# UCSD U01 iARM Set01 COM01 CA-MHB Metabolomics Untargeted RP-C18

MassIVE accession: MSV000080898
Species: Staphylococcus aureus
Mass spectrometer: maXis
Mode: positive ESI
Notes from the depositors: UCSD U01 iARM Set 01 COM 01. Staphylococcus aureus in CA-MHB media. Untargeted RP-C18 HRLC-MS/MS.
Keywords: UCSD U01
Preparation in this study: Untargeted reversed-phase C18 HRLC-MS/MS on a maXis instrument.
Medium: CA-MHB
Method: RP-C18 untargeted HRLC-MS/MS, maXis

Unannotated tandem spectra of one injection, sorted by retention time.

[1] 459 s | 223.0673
209.0145  1.00
207.0370  0.88
191.0057  0.65
210.0167  0.39
169.0393  0.31
151.0290  0.15
189.0275  0.11

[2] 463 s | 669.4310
669.4346  1.00
87.0497  0.07
646.4279  0.06
227.1347  0.06
667.7953  0.04
622.0342  0.03
647.4125  0.03
258.1704  0.02

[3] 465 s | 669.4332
669.4311  1.00
87.0493  0.13
667.7976  0.07
622.0256  0.06
203.1313  0.05
227.1316  0.05
646.4327  0.05
646.9336  0.04
284.8219  0.03
647.9381  0.03

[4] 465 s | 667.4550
87.0496  1.00
646.4370  0.52
497.2743  0.41
608.3985  0.27
647.4318  0.25
622.0340  0.24

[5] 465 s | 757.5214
757.5224  1.00
175.1374  0.07
117.0948  0.05
233.1795  0.04
186.1286  0.03
713.3864  0.02
389.2582  0.01
81.0382  0.01
115.0795  0.01
487.3229  0.01
313.1941  0.01
429.2867  0.01

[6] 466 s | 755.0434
711.3815  1.00
710.3861  0.50
117.0956  0.47
712.3831  0.41
175.1374  0.26
233.1775  0.11
81.0363  0.09
713.3893  0.09
291.2222  0.07
751.4874  0.06
115.0830  0.05
429.2820  0.05
753.4996  0.05
176.1387  0.05
255.1660  0.05
195.0042  0.04

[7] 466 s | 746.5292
709.3840  1.00
175.1363  0.56
117.0963  0.52
710.3847  0.25
233.1791  0.15
291.2207  0.12
313.1998  0.09
429.2874  0.09
177.0944  0.07
255.1593  0.07
186.1277  0.07
519.2652  0.07
744.8542  0.06
59.0586  0.06
389.2554  0.06
621.4218  0.06
371.2370  0.06
545.3817  0.05
661.4518  0.05
709.2516  0.05

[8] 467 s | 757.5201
757.5218  1.00
117.0963  0.09
175.1372  0.06
233.1769  0.03
186.1293  0.02
331.2063  0.01
313.1980  0.01
713.3848  0.01
81.0367  0.01
679.4717  0.01
448.2982  0.01
115.0803  0.01
234.1790  0.01
680.4703  0.01
157.1072  0.01
389.2462  0.01
291.2145  0.01

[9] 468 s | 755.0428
711.3829  1.00
712.3826  0.56
710.3842  0.48
175.1361  0.37
117.0954  0.34
233.1782  0.24
186.1274  0.16
713.3877  0.16
81.0375  0.10
389.2545  0.10
291.2227  0.08
255.1613  0.08
429.2896  0.08
313.1981  0.07
331.2176  0.07
371.2441  0.07
118.0961  0.06
709.3829  0.06
115.0778  0.06
679.4643  0.06
545.3766  0.06
176.1386  0.05
108.0922  0.05
505.3275  0.05

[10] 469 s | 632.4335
632.4322  1.00
356.0730  0.14
355.0750  0.11
357.0725  0.10
223.0663  0.08
225.0478  0.07
224.0670  0.07
285.0129  0.06
300.0645  0.05
226.0510  0.05
299.0641  0.05
281.0563  0.04
301.0664  0.04
371.1048  0.04
167.0595  0.04
287.0144  0.04
360.0402  0.04
373.0943  0.03
286.0082  0.03
157.1273  0.03
73.0543  0.03
430.0923  0.02
629.5533  0.02
358.0708  0.02

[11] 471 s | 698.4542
698.4516  1.00
87.0499  0.11
203.1301  0.06
676.4332  0.03

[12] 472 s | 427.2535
213.0106  1.00
229.0047  0.83
427.2526  0.79
197.0152  0.74
198.9949  0.54
265.0777  0.53
179.0051  0.50
214.9908  0.44
195.0000  0.41
281.0730  0.34
247.0169  0.28
233.0002  0.26
214.0103  0.25
210.9942  0.24
164.9895  0.21
180.9837  0.21
182.9993  0.19
230.0035  0.17
196.9777  0.15
198.0152  0.15
424.4585  0.14
231.0187  0.13
247.0682  0.13
196.0012  0.12
263.0644  0.12
266.0782  0.10
217.0036  0.10
230.9841  0.10

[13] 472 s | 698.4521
698.4534  1.00
87.0505  0.13
675.4526  0.08
203.1308  0.06
676.4443  0.03
675.9658  0.03
475.2774  0.03

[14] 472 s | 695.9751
87.0500  1.00
675.9468  0.36
692.4752  0.28
693.4502  0.27
359.2082  0.23

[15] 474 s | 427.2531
197.0151  1.00
427.2522  0.96
213.0098  0.78
229.0050  0.77
198.9957  0.62
194.9998  0.56
214.9896  0.52
265.0774  0.41
179.0053  0.40
281.0710  0.36
180.9844  0.34
232.9999  0.30
196.9813  0.30
247.0152  0.29
210.9947  0.25
164.9895  0.24
182.9992  0.18
198.0153  0.15
247.0670  0.15
217.0031  0.15
199.9967  0.14
230.0061  0.14
231.0081  0.13
214.0105  0.13
263.0642  0.12
279.0928  0.11
297.0693  0.10
266.0756  0.10

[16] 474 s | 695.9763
87.0499  1.00
693.4632  0.42
203.1317  0.27

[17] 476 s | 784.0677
117.0953  1.00
175.1390  0.91
233.1777  0.44
291.2225  0.28
313.2011  0.21

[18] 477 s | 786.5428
786.5410  1.00
117.0959  0.08
175.1381  0.06
233.1791  0.02
186.1294  0.02
157.1057  0.02
331.2169  0.01
81.0383  0.01

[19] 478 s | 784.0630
117.0966  1.00
175.1393  0.62
186.1280  0.41
233.1771  0.33
255.1623  0.20
291.2192  0.18
331.2089  0.17
87.0474  0.15
115.0823  0.14
429.2887  0.14
430.2875  0.12
313.1981  0.11

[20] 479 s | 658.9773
157.1255  1.00
136.0636  0.80
175.1398  0.57
117.0974  0.50

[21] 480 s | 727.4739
727.4755  1.00
87.0502  0.11
704.9843  0.05
704.4749  0.04
203.1332  0.03
341.1978  0.02
117.0956  0.02
685.4365  0.02

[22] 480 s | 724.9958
87.0490  1.00
203.1336  0.53
704.4708  0.52
117.0962  0.35

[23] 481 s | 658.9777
157.1252  1.00

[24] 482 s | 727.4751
727.4730  1.00
87.0512  0.13
704.4683  0.08
685.4367  0.05
704.9659  0.04

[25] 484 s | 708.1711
708.1705  1.00
357.0713  0.59
356.0742  0.48
358.0709  0.37
223.0670  0.32
355.0719  0.31
225.0631  0.28
301.0634  0.27
360.0315  0.27
299.0632  0.24
359.0689  0.24
361.0308  0.23
287.0125  0.22
300.0648  0.22
286.0123  0.16
362.0294  0.16
373.0990  0.15
224.0674  0.15
302.0634  0.14
431.0940  0.14
167.0603  0.13
371.1024  0.13
372.1026  0.11
430.0895  0.11
374.0944  0.11
432.0865  0.10
285.0109  0.09
359.0267  0.09

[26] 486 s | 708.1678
708.1705  1.00
357.0675  0.74
356.0710  0.40
358.0715  0.40
299.0681  0.27
223.0681  0.24
359.0343  0.22
225.0610  0.22
301.0620  0.19
373.1009  0.19
355.0704  0.18
285.0119  0.18
361.0306  0.18
362.0384  0.17
374.1025  0.15
371.0999  0.13
359.0652  0.13
300.0685  0.12
286.0130  0.12
360.0317  0.12
432.0923  0.11
73.0542  0.11
224.0635  0.11
706.4758  0.09
149.0515  0.09
431.0953  0.09
287.0113  0.09
227.0423  0.08

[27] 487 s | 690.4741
690.4724  1.00
687.4818  0.20
687.1418  0.17
687.8109  0.12
190.9059  0.10
686.8015  0.10
157.1274  0.07
115.0810  0.04
99.0871  0.03
357.0663  0.03

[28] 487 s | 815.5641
815.5613  1.00
175.1370  0.08
117.0956  0.06
371.2452  0.04
215.1524  0.03

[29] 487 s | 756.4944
756.4974  1.00
87.0502  0.09
712.3827  0.07
734.4775  0.04
711.3726  0.04

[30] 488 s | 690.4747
690.4748  1.00
687.1396  0.12
687.4700  0.11
157.1270  0.07
686.7971  0.04
687.8040  0.04
190.9079  0.03
688.1439  0.02
669.4510  0.02

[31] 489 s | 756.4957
756.4975  1.00
87.0495  0.11
203.1353  0.05
200.1268  0.05
712.3812  0.04
417.2448  0.04

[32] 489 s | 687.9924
157.1277  1.00
99.0853  0.51
177.1238  0.38
190.9084  0.37
359.0304  0.30
371.2521  0.30
215.1682  0.29
87.0505  0.29
356.0732  0.28
429.2881  0.27
686.4633  0.26

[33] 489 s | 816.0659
816.0641  1.00
175.1357  0.07
117.0964  0.06
814.5487  0.06
233.1779  0.05
186.1301  0.05
291.2209  0.03
371.2480  0.02
244.1687  0.02
563.3846  0.02

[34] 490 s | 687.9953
190.9049  1.00
157.1270  0.93
284.8136  0.84
686.4567  0.55
99.0847  0.51
223.0673  0.49
167.0642  0.41
371.2362  0.39
355.0689  0.38

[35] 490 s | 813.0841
175.1362  1.00
117.0960  0.79
233.1767  0.67
186.1272  0.58
115.0812  0.43
447.2922  0.31
118.1007  0.22

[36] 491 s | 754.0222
711.3843  1.00
709.3890  0.86
87.0508  0.82
710.3793  0.48
203.1313  0.42
712.3839  0.29
233.1842  0.26
117.0970  0.21

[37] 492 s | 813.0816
117.0961  1.00
175.1403  0.64
186.1273  0.32
389.2571  0.30
447.2977  0.28
185.1232  0.25

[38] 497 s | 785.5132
785.5164  1.00
87.0498  0.09
190.9061  0.05

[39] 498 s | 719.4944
719.4929  1.00
99.0872  0.05
157.1274  0.05

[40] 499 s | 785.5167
785.5172  1.00
87.0504  0.10

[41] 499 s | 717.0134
157.1279  1.00
115.0839  0.55

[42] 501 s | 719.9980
719.9980  1.00
551.3317  0.15
607.3972  0.14
663.4546  0.09
495.2665  0.09
718.4930  0.06
157.1272  0.06
664.4540  0.04
608.3955  0.04

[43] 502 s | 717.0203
157.1270  1.00
99.0845  0.47

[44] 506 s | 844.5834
844.5850  1.00
81.0369  0.05

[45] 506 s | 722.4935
685.4361  1.00
551.3303  0.57
607.3943  0.55
495.2652  0.51
663.4541  0.44
719.4968  0.27
608.3961  0.27
552.3356  0.25
686.4406  0.23
719.9965  0.23
664.4611  0.22
496.2690  0.11
439.2046  0.09
665.4659  0.06
720.5080  0.06
609.3980  0.05

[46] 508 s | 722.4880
685.4362  1.00
663.4529  0.57
551.3300  0.56
607.3906  0.56
495.2684  0.42
608.3948  0.31
552.3356  0.23
664.4572  0.20
686.4487  0.20
496.2691  0.14
719.4963  0.10
720.4908  0.08
439.2032  0.07
497.2689  0.06
87.0488  0.06
719.9993  0.06
609.4003  0.05
440.2159  0.05
553.3370  0.05

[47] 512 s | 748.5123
748.5148  1.00
157.1296  0.16
607.4005  0.06
117.0954  0.05
233.1787  0.04
99.0854  0.04

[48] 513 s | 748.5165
748.5179  1.00
157.1276  0.08
215.1690  0.05

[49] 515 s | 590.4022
590.4011  1.00
587.5493  0.50
588.5512  0.22

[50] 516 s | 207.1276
148.0918  1.00
165.1180  0.45
124.0917  0.29
83.0652  0.21
150.0686  0.09
149.0944  0.09
66.0405  0.07
148.0679  0.05

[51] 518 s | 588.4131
558.0202  1.00
418.2527  0.90
447.2918  0.87
215.1437  0.79
